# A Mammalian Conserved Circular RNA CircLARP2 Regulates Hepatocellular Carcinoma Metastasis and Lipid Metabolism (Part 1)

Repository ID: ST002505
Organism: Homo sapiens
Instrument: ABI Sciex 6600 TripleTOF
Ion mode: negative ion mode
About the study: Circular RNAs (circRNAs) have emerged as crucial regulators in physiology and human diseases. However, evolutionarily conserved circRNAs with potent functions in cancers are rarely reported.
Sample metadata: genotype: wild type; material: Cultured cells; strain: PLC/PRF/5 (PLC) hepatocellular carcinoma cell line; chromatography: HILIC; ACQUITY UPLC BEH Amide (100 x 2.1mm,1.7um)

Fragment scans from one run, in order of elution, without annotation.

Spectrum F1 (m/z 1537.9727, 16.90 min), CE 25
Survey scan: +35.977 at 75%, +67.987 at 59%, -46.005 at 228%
92.330 87
93.822 90
597.961 100

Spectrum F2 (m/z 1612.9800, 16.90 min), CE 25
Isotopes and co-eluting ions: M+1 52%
93.306 78
113.343 72
139.239 77
217.790 74
241.908 68
281.249 100
413.268 81
1100.850 83

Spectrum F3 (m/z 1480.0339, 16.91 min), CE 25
78.958 27
152.995 46
279.234 13
281.249 100
305.250 26
417.242 24
435.254 7
441.246 7
699.499 11
723.502 10

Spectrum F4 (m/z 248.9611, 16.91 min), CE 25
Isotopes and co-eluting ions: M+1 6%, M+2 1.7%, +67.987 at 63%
112.985 100

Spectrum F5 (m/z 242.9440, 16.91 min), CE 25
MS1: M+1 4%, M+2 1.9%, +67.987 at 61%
146.961 25
174.956 100

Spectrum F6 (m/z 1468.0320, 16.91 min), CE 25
78.958 38
152.995 60
279.233 56
281.249 100
295.265 30
301.904 10
415.225 20
417.241 22
713.520 11
1468.028 16

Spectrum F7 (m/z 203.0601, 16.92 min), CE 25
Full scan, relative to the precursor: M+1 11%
99.925 3
114.938 14
115.920 3
118.965 10
156.999 7
158.998 5
160.892 9
161.013 100
203.060 27

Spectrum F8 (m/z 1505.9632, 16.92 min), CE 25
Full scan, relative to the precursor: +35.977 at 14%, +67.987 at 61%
82.388 18
84.991 21
152.995 66
174.701 18
253.219 22
267.234 23
279.234 30
281.249 100
843.456 30
1437.990 59

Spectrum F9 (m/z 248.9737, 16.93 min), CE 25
112.985 71
248.974 100

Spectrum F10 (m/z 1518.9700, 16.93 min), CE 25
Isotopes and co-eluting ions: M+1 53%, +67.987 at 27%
83.095 22
152.996 26
253.217 30
255.233 29
279.232 23
281.250 100
292.158 21
1099.511 25
1286.272 24
1450.963 63

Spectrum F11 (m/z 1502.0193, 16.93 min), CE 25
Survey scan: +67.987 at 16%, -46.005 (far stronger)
80.712 13
84.560 12
131.283 14
152.995 23
281.249 100
286.531 14
305.247 18
419.180 16
766.014 15

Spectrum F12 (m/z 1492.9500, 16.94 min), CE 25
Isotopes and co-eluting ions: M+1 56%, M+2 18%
152.996 58
255.233 74
279.234 53
281.249 100
282.251 61
654.678 60
940.515 53
1317.933 57
1346.668 56
1424.961 83

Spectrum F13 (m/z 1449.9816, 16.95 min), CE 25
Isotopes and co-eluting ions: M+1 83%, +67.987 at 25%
78.958 10
152.995 30
253.218 35
255.233 21
279.233 20
281.250 100
417.244 18
829.445 13
857.473 15
1449.981 39

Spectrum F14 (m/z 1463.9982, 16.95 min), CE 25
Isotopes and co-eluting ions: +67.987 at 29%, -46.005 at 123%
152.996 29
253.218 11
267.233 38
279.234 14
281.249 100
295.265 8
417.243 16
843.459 16
857.478 19
1464.001 42

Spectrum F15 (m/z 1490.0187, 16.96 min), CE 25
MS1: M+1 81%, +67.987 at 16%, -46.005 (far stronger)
108.898 17
152.996 32
253.218 24
279.234 38
281.249 100
295.265 33
472.072 18
749.243 19
809.500 18
1202.418 20

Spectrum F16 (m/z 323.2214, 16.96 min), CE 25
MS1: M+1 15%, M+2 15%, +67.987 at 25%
82.992 8
102.956 18
134.067 8
169.210 9
174.980 9
247.833 9
255.234 100
265.149 10
323.220 39

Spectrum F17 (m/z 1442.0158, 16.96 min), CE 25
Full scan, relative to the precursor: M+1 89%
78.958 33
152.995 56
267.234 31
279.233 13
281.249 100
403.227 12
417.242 30
685.485 15
699.500 16
1442.015 13

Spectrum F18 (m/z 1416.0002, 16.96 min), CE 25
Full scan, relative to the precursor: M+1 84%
78.958 52
152.995 82
253.218 33
255.234 54
267.234 46
281.250 100
391.227 25
417.242 21
673.481 16
1415.986 22

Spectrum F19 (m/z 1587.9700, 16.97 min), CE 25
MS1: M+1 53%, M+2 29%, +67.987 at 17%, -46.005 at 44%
112.298 35
205.678 43
215.394 83
216.266 36
255.234 55
281.251 100
301.908 41
304.716 38
831.456 61
1415.725 40

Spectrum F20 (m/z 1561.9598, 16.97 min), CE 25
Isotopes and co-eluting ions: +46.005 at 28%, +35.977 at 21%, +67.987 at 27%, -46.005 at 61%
90.946 34
129.492 34
187.757 38
211.116 34
216.958 40
255.234 100
281.251 98
341.436 34
831.461 44
1425.947 40

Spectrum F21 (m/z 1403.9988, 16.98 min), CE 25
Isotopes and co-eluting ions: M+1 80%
78.958 29
152.995 42
255.234 100
281.249 54
391.227 39
409.237 15
417.243 10
673.484 37
809.478 4
1404.000 13

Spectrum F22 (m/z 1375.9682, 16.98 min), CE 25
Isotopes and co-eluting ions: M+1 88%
78.958 33
152.996 54
227.202 33
253.219 34
255.234 100
281.250 52
391.228 36
645.453 24
673.477 21
1375.968 20

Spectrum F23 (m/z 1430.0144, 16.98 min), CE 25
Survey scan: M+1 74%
78.958 29
152.995 46
255.234 47
281.249 100
391.227 17
417.243 27
435.253 8
673.484 18
699.500 18
1430.017 14

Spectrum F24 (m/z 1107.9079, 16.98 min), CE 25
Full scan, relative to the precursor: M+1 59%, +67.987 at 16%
189.952 38
200.046 38
267.239 38
281.250 61
450.844 41
559.182 38
561.391 41
765.620 44
931.076 42
1047.891 100

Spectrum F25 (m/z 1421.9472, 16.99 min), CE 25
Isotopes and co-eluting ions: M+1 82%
96.915 41
152.996 40
214.851 97
253.217 100
281.250 73
828.513 45
1143.656 43
1370.935 51
1421.956 60

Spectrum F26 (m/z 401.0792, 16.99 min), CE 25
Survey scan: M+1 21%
86.914 18
112.985 42
313.102 38
331.109 100
357.090 80

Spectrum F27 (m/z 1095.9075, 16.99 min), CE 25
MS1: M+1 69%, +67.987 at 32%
78.959 31
112.985 25
168.043 34
255.235 37
258.878 29
276.980 28
779.652 64
1035.888 100

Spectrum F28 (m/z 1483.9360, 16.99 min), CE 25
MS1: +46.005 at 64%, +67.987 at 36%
152.996 51
254.153 34
255.234 79
281.250 100
301.950 50
535.557 31
798.288 35
831.464 34
1425.972 61

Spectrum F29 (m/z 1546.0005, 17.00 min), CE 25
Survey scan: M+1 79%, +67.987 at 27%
78.959 9
152.995 12
192.560 9
199.350 9
215.946 14
281.249 100
339.072 10
417.243 14
857.474 24
1478.004 31

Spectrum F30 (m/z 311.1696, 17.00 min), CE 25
146.961 10
174.956 100
223.040 4
242.944 4
267.028 4
301.902 3
311.169 86

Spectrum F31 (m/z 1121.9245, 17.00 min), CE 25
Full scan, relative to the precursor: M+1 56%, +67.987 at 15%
78.958 18
168.043 38
281.250 63
362.787 13
497.556 13
745.181 13
779.646 74
874.072 16
1061.906 100

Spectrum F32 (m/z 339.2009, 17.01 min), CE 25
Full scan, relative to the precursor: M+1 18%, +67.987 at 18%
93.000 3
94.991 3
105.095 3
113.060 3
132.941 3
161.939 3
339.201 100

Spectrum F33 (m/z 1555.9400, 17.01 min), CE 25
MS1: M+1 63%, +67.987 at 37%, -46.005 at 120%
112.456 40
116.151 41
143.008 48
149.770 46
216.039 100
253.625 40
308.235 45
1068.442 50

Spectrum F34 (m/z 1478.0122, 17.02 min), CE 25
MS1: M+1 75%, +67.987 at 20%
78.958 7
152.995 16
281.249 100
417.242 16
857.473 21
1478.016 20

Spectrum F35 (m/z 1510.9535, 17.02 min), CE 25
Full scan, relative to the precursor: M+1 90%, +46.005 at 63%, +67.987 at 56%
93.629 45
152.995 45
174.508 32
210.778 31
215.081 65
255.233 72
281.251 100
392.417 33
1172.164 34
1427.009 55

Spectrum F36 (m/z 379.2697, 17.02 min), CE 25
153.142 7
174.956 100
242.944 16
311.170 28
369.202 7

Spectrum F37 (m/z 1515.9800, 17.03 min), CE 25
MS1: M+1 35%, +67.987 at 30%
78.144 89
123.450 92
152.544 75
160.473 83
215.976 81
292.114 77
428.575 92
1010.225 100

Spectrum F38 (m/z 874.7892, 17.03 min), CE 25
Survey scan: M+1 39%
214.954 100
283.268 69
419.374 45
540.796 45

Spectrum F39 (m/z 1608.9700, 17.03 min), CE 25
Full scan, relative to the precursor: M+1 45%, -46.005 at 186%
79.916 79
121.437 86
130.877 79
217.795 100
407.870 89

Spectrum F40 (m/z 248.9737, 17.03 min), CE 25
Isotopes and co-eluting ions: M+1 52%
112.985 38
248.974 100

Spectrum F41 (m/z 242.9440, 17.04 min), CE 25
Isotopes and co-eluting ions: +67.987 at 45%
146.961 28
174.956 100

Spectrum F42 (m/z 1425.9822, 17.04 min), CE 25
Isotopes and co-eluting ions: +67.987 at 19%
78.958 14
152.995 34
253.218 14
255.234 100
279.233 10
281.250 72
391.226 23
417.245 8
831.459 45
1425.981 56

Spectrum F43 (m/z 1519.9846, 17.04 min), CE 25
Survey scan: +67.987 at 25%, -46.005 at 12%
152.995 22
255.235 43
281.250 100
391.225 8
417.240 13
609.451 9
709.505 9
831.456 21
857.479 14
1451.996 57

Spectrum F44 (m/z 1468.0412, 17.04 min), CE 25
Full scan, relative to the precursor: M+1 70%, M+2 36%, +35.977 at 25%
78.958 26
152.995 44
255.235 28
267.233 11
279.235 33
281.250 100
295.265 19
417.242 17
523.189 8
996.543 9

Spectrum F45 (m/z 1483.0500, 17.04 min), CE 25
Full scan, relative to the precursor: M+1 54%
78.958 51
152.995 76
279.234 46
280.238 19
281.249 100
282.252 31
307.268 14
309.281 31
415.225 14
417.241 30

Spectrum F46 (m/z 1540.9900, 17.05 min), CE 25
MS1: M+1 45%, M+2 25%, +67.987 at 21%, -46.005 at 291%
83.555 69
143.781 64
172.054 74
281.251 100
297.693 73
394.959 72
419.596 71
920.455 91
1209.934 91

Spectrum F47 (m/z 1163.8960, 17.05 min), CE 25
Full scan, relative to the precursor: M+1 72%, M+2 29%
112.985 100
157.938 7
245.859 8
509.197 7
849.753 8

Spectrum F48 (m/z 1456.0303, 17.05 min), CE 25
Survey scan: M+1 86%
78.958 20
152.995 30
281.250 100
417.243 29
435.253 10
699.500 23
1456.032 7

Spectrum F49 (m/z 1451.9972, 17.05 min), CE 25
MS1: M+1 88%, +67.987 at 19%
78.958 11
152.995 24
253.218 9
255.234 36
281.249 100
391.227 8
417.243 15
831.457 15
857.475 12
1451.997 36

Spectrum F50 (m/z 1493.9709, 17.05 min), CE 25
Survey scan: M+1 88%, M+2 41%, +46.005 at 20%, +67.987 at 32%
78.958 19
152.995 36
255.234 91
281.249 100
391.229 21
417.243 14
831.462 36
1305.203 9
1425.995 63
1426.988 14

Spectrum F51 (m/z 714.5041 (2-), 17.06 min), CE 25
152.996 9
253.218 8
255.234 23
281.249 100
282.254 12
391.229 8
417.243 11
484.182 3
714.513 6

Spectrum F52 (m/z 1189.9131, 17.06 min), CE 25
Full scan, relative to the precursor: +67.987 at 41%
91.899 9
112.985 100
116.093 11
215.093 14
215.114 10
585.206 9
707.697 11

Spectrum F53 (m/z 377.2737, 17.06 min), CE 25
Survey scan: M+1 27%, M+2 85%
92.555 85
94.168 88
105.632 79
125.396 91
129.195 82
186.008 100
273.670 92

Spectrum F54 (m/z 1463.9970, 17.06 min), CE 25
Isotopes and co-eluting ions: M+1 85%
122.997 30
123.861 26
152.996 33
216.173 28
281.251 100
283.695 24
293.702 25
354.053 24
378.086 24

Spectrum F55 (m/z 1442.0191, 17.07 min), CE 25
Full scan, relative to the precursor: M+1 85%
78.958 26
152.995 60
253.219 12
255.234 25
267.234 34
279.233 14
281.250 100
417.243 23
685.488 12
699.497 10

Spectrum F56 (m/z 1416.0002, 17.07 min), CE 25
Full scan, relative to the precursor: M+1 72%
78.958 61
152.995 86
253.219 38
255.233 53
267.235 46
269.248 22
281.250 100
391.230 22
417.245 22
685.480 21

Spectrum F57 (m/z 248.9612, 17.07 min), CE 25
112.985 100

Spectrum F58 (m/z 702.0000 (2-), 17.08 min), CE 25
152.995 9
253.216 8
255.234 67
256.238 20
281.250 100
282.252 37
301.902 13
391.228 23
417.241 7
609.914 7

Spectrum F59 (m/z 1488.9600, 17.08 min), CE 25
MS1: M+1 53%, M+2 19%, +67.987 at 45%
296.985 100
321.374 80
472.892 94
496.169 75
526.836 76
1030.724 89
1408.754 77

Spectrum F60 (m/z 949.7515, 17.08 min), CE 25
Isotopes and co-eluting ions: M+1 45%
99.091 88
99.909 85
131.040 95
141.149 89
153.129 83
198.858 100
